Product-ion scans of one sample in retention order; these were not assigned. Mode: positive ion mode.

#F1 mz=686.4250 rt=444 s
M/Z;Rel. Int.
89.0648;10
133.0843;33
177.1115;10
283.2607;100
284.2646;23
309.2801;11
437.2330;14
683.4080;44
683.8992;21

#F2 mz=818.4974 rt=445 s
M/Z;Rel. Int.
89.0596;7
133.0843;11
283.2619;36
284.2687;7
481.2632;3
525.2968;3
569.3193;3
752.9644;3
815.4791;10
815.9775;10
816.4897;8
818.4924;100

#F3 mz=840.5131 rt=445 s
M/Z;Rel. Int.
133.0625;3
133.0849;14
177.1077;5
283.2626;37
284.2668;8
393.2092;3
437.2399;4
837.4729;4
837.5150;6
837.9983;8
838.4972;3
840.5050;100

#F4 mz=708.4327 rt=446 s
M/Z;Rel. Int.
89.0562;7
133.0847;10
243.1250;3
283.2635;42
284.2680;9
331.1729;3
437.2382;3
525.2861;3
705.4222;12
705.9169;9
706.4258;6
708.4240;100

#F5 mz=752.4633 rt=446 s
M/Z;Rel. Int.
89.0600;8
133.0859;18
177.1109;12
239.1526;5
283.2628;100
284.2675;19
331.1778;4
437.2364;5
481.2625;6
749.4429;23
749.9400;19
750.4432;6

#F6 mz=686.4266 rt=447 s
M/Z;Rel. Int.
89.0583;9
133.0849;13
283.2630;100
284.2658;23
627.0449;6
683.4041;22
683.9057;22
684.4160;15

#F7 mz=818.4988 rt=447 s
M/Z;Rel. Int.
89.0612;5
133.0843;9
175.0975;3
177.1116;7
283.2626;46
284.2670;10
309.2797;5
349.1854;3
375.2036;2
393.2070;4
481.2478;4
525.2877;4
569.3099;3
787.9808;2
815.4978;8
815.9797;10
816.4940;8
818.4930;100

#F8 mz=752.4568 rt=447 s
M/Z;Rel. Int.
89.0591;4
95.0507;2
111.0439;2
133.0857;11
177.1115;6
283.2630;46
284.2671;7
305.1536;2
309.2787;2
393.2096;2
437.2285;2
481.2571;2
525.2897;3
749.4489;9
749.9534;9
750.4528;3
750.9456;4
752.4540;100

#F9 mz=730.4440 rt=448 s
M/Z;Rel. Int.
73.0289;2
89.0606;4
133.0860;10
177.1125;6
199.0889;2
283.2627;57
284.2638;12
287.1474;4
305.1581;2
309.2765;4
419.2168;2
437.2350;3
481.2647;5
727.4326;17
727.9338;16
728.4319;7
730.4393;100

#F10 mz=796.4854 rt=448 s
M/Z;Rel. Int.
87.0446;2
89.0593;4
133.0847;6
137.0597;2
175.0967;2
177.1111;4
283.1719;2
283.2634;48
284.2658;11
285.2627;2
309.2755;2
349.1880;2
437.2408;3
481.2608;3
793.4700;14
793.9684;8
794.4763;5
794.9673;3
796.4780;100

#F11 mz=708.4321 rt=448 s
M/Z;Rel. Int.
89.0594;3
133.0853;14
144.0707;2
177.1131;4
199.0964;2
243.1224;2
283.2614;49
284.2678;10
285.2716;2
305.1531;3
309.2832;2
393.2136;2
437.2399;2
481.2687;3
613.3374;2
685.4243;2
694.0806;2
705.4133;17
705.9247;12
706.4129;6
706.7503;2
708.4267;100

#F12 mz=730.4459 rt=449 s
M/Z;Rel. Int.
87.0428;2
89.0593;6
111.0466;2
133.0855;8
177.1101;3
199.0988;1
239.2379;2
265.1342;2
283.2635;45
284.2662;11
285.2687;2
287.1432;2
309.2802;3
310.2875;1
331.1740;2
375.2048;2
393.2054;3
419.2280;2
437.2369;3
481.2574;3
482.2720;2
526.2997;1
705.4108;2
705.9103;1
727.4321;15
727.8642;2
727.9338;11
728.4310;7
730.4387;100

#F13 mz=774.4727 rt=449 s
M/Z;Rel. Int.
73.0650;1
89.0598;4
99.0468;1
133.0856;12
155.0717;2
177.1124;4
239.2310;1
283.2625;51
284.2653;13
287.1441;2
305.1570;3
309.2817;4
327.2940;1
331.1704;2
349.1830;2
393.2093;4
437.2301;2
481.2577;2
525.2910;2
641.3240;1
686.9200;1
708.4120;1
771.4536;17
771.9575;13
772.4572;8
772.9611;3
774.4662;100

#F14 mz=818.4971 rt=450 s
M/Z;Rel. Int.
89.0610;3
111.0441;2
133.0855;11
177.1134;6
221.1400;2
243.1213;3
261.1328;2
283.2632;53
284.2674;12
287.1450;3
305.1620;3
309.2840;2
393.2083;2
437.2294;2
481.2653;3
525.2856;2
754.3786;2
793.4788;2
815.4774;13
815.9886;14
816.5007;5
816.9964;2
818.4918;100

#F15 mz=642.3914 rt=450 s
M/Z;Rel. Int.
89.0615;6
95.0854;6
133.0847;16
283.2630;89
284.2641;17
309.2766;14
463.2507;6
620.7005;5
621.0352;4
621.3887;4
639.3771;23
639.8793;10
640.3870;11
642.3851;100

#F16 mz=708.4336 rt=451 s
M/Z;Rel. Int.
89.0600;4
95.0843;2
113.0603;1
133.0857;14
137.0580;1
177.1125;3
243.1189;1
283.1739;2
283.2630;46
284.2667;11
285.2732;2
287.1471;4
309.2809;4
331.1812;2
393.2174;3
437.2345;2
525.2863;2
575.2750;2
577.2988;1
683.8905;1
705.4216;18
705.9212;12
706.4221;6
706.9224;2
708.4274;100

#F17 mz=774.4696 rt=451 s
M/Z;Rel. Int.
87.0445;1
89.0606;4
131.0704;1
133.0846;8
155.0727;2
175.0967;1
177.1075;5
239.2383;1
261.1312;1
283.1794;1
283.2630;47
284.2663;9
285.2658;1
287.1484;2
305.1580;2
309.2766;2
375.1997;1
393.2133;2
437.2250;2
438.2403;1
481.2579;3
525.2881;1
569.3347;1
641.3154;3
642.3274;2
686.4160;2
749.4353;1
771.4528;16
771.9553;10
772.3321;1
772.4543;9
772.9504;2
774.4677;100

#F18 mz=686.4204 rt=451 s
M/Z;Rel. Int.
89.0589;5
95.0856;2
111.0438;2
133.0858;13
137.0604;2
177.1097;3
239.2387;2
243.1158;2
283.2628;47
284.2670;12
305.1539;3
309.2780;12
331.1783;2
393.2069;2
419.2234;2
437.2201;2
481.2613;2
525.2874;2
664.7213;2
665.0671;3
683.4059;15
683.9082;13
684.4102;8
684.9075;2
686.4131;100

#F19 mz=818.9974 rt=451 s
M/Z;Rel. Int.
89.0596;7
133.0848;11
144.0725;2
177.1095;8
256.2332;2
283.1839;2
283.2619;55
284.2668;13
285.2685;2
287.1468;2
305.1544;2
309.2852;2
311.2939;2
437.2267;2
481.2616;3
525.2985;3
543.3972;2
569.3205;2
685.3508;2
752.4646;2
752.9606;3
774.4601;2
774.9592;2
787.4693;2
793.4588;2
794.4648;2
796.4764;3
796.9798;2
815.4851;9
815.9864;13
816.4841;11
816.9954;4
817.4667;2
818.9933;100

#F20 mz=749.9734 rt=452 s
M/Z;Rel. Int.
89.0591;7
109.1026;2
131.0722;3
133.0856;23
155.0732;2
177.1137;8
221.1385;2
243.1232;2
255.2299;3
261.1280;2
283.2634;100
284.2646;20
287.1448;3
305.1541;4
309.2764;4
331.1817;3
349.1844;4
437.2379;3
463.2535;3
481.2624;3
525.2899;4
686.9153;2
694.4086;2

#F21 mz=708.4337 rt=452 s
M/Z;Rel. Int.
89.0615;7
133.0846;9
155.0705;2
177.1117;5
178.1166;2
221.1401;2
239.2405;2
243.1211;3
255.2311;2
261.1307;1
283.2634;58
284.2659;13
285.2767;1
287.1523;2
291.2287;1
309.2775;4
310.2794;2
331.1746;2
393.2060;1
437.2397;3
455.3379;2
481.2558;2
525.2923;2
642.3715;1
686.4241;1
705.4173;18
705.9233;12
706.4190;9
706.7435;1
706.9194;4
708.4267;100

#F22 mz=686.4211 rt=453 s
M/Z;Rel. Int.
73.0293;1
89.0603;5
111.0445;2
133.0860;16
155.0685;2
177.1123;5
243.1206;2
283.2629;51
284.2660;8
287.1497;2
305.1573;2
309.2804;7
310.2838;2
419.2254;2
437.2300;1
455.3289;1
481.2709;2
481.3573;2
567.6300;2
581.9574;2
661.3909;2
665.3819;2
683.4092;18
683.9063;9
684.4072;5
686.4136;100

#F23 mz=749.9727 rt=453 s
M/Z;Rel. Int.
87.0455;3
89.0589;6
133.0854;19
155.0703;4
177.1106;8
261.1306;3
265.1641;2
283.2633;100
284.2653;18
285.2677;2
287.1492;4
309.2812;6
331.1761;5
437.2360;3
481.2511;4
525.2892;3
721.4247;2

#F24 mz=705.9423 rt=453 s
M/Z;Rel. Int.
87.0432;3
89.0606;16
95.0517;3
111.0431;3
133.0848;18
157.0874;2
177.1109;4
199.0912;2
221.1364;2
243.1196;4
283.2626;100
284.2660;20
291.2287;3
305.1617;3
309.2790;7
310.2846;3
311.2911;3
349.1807;4
375.2030;2
393.2136;3
437.2389;3
459.2740;2
481.2620;3
567.2950;2
665.3936;2
697.3623;3

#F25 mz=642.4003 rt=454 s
M/Z;Rel. Int.
69.0698;4
87.0442;5
89.0591;17
95.0480;6
133.0850;31
155.0691;6
177.1104;11
239.1527;5
283.2111;5
283.2632;100
284.2678;16
285.2675;4
287.1487;5
309.2783;30
310.2777;6
343.2241;4
375.2088;4
393.2086;9
394.2135;4
509.2378;4
617.3687;4
621.0324;11
621.3680;4
639.3774;28
639.7086;4
639.8762;23
640.3815;6
640.8809;8

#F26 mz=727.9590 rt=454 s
M/Z;Rel. Int.
89.0597;7
95.0855;3
111.0438;2
133.0857;22
135.0787;2
155.0691;4
177.1112;7
195.1220;2
239.2364;3
243.1243;3
283.2635;100
284.2666;20
305.1591;3
309.2765;8
331.1748;5
349.1821;3
393.2076;4
481.2566;4
686.4237;3
709.0780;4
709.4143;3

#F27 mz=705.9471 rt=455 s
M/Z;Rel. Int.
89.0590;10
111.0471;3
133.0855;21
155.0702;4
177.1130;6
243.1226;4
255.2355;3
283.1870;3
283.2629;100
284.2648;16
285.2666;7
287.1481;5
309.2792;14
310.2810;3
393.2083;4
437.2286;4
481.2645;3
525.2836;4

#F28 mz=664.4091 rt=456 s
M/Z;Rel. Int.
89.0601;8
95.0476;2
111.0444;2
131.0701;2
133.0841;12
134.0896;3
155.0697;2
177.1117;4
199.0980;3
243.1241;2
283.2621;80
284.2660;13
285.2668;2
309.2791;10
310.2806;4
339.2908;6
375.1933;2
393.2090;3
437.2348;3
481.2573;4
525.2893;2
569.3143;2
622.0221;3
661.3954;21
661.8926;11
662.3940;9
662.7224;3
662.8878;2
664.4009;100

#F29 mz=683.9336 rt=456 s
M/Z;Rel. Int.
89.0595;7
111.0456;2
133.0848;13
177.1122;7
239.1492;3
283.2633;100
284.2652;20
285.2682;4
305.1603;3
309.2725;9
310.2803;3
331.1760;3
393.2065;3
437.2332;2
463.2485;3
481.2652;5
663.3881;4
664.7223;5
665.0554;3
665.3977;3
665.7245;3
680.3993;3

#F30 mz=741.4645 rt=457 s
M/Z;Rel. Int.
89.0618;16
133.0849;20
177.1055;7
199.0949;7
277.0915;7
283.2619;100
284.2690;21
305.1563;10
309.2787;60
310.2833;11
349.1813;10
393.2079;10
437.2341;7
525.2828;8
575.2860;13
597.2944;11
686.4100;6
686.9160;6
694.4014;7
708.4266;12
708.9283;29
709.4393;10
709.9344;12
716.9127;7
738.0993;11
738.4405;20
738.7745;18
738.9300;10

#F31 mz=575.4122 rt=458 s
M/Z;Rel. Int.
89.0603;4
243.1239;2
283.2639;17
284.2628;2
309.2804;3
573.3422;6
573.8443;2
575.4134;100

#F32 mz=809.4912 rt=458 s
M/Z;Rel. Int.
89.0601;7
133.0858;14
177.1109;5
195.1241;3
265.2562;3
283.2656;8
305.1570;3
309.2798;43
310.2823;13
311.2932;5
349.1793;4
437.2288;4
481.2559;5
525.2855;4
569.3188;4
663.3359;4
752.4452;6
752.9434;3
774.4637;7
790.9299;3
806.4770;15
806.9844;11
807.4770;5
809.4874;100

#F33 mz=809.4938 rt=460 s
M/Z;Rel. Int.
89.0577;3
133.0844;10
134.0879;2
149.1341;2
177.1130;5
239.1466;2
265.2500;4
283.2632;5
309.2787;55
310.2820;15
311.2886;4
375.2064;4
393.2090;2
481.2616;3
774.4789;3
806.4777;12
806.9843;12
807.4855;7
807.9774;3
809.4865;100

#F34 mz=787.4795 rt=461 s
M/Z;Rel. Int.
89.0582;6
133.0868;13
177.1113;7
283.2665;6
309.2781;76
310.2829;14
784.4658;13
784.9651;13
785.4673;9
785.9711;5
787.4725;100

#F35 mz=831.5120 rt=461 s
M/Z;Rel. Int.
89.0597;9
133.0854;19
177.1099;6
309.2793;100
310.2819;20
327.2052;3
437.2329;4
525.2941;3
767.3743;4
828.4905;24
828.9869;10
829.4907;15
829.9971;5

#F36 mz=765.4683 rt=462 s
M/Z;Rel. Int.
89.0613;5
133.0842;11
283.2634;9
309.2804;55
310.2811;17
311.2896;8
393.2082;3
569.3148;4
619.3170;4
708.4283;5
762.4512;16
762.9573;16
763.4546;10
763.9648;4
765.4597;100

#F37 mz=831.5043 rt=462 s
M/Z;Rel. Int.
89.0607;5
133.0841;11
177.1094;4
309.2786;74
310.2838;12
828.4894;11
828.9958;11
829.5010;7
829.9891;5
831.5000;100

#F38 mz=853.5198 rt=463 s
M/Z;Rel. Int.
89.0606;5
133.0849;13
177.1123;6
199.0867;4
221.1369;4
309.2781;84
310.2802;15
311.2855;4
312.2935;5
393.2066;4
831.5034;4
850.5103;19
851.0087;16
851.5259;15
851.9589;4
852.0141;5
853.5115;100

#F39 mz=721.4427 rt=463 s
M/Z;Rel. Int.
89.0604;9
133.0872;14
283.2614;17
309.2794;80
310.2833;10
718.4257;16
718.9305;12
719.4311;10
721.4343;100

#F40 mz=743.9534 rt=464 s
M/Z;Rel. Int.
89.0608;6
133.0860;20
137.0533;5
177.1094;9
265.2547;5
309.2775;69
310.2828;13
311.2930;8
740.4295;11
740.9365;9
743.9487;100

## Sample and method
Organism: Leptospira
Acquired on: maXis
Medium: minimal medium
Method: C18 LC-MS/MS positive mode, maXis
Strain: Manilae
Data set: Leptospira-media-test
Tags: Leptospira media
Repository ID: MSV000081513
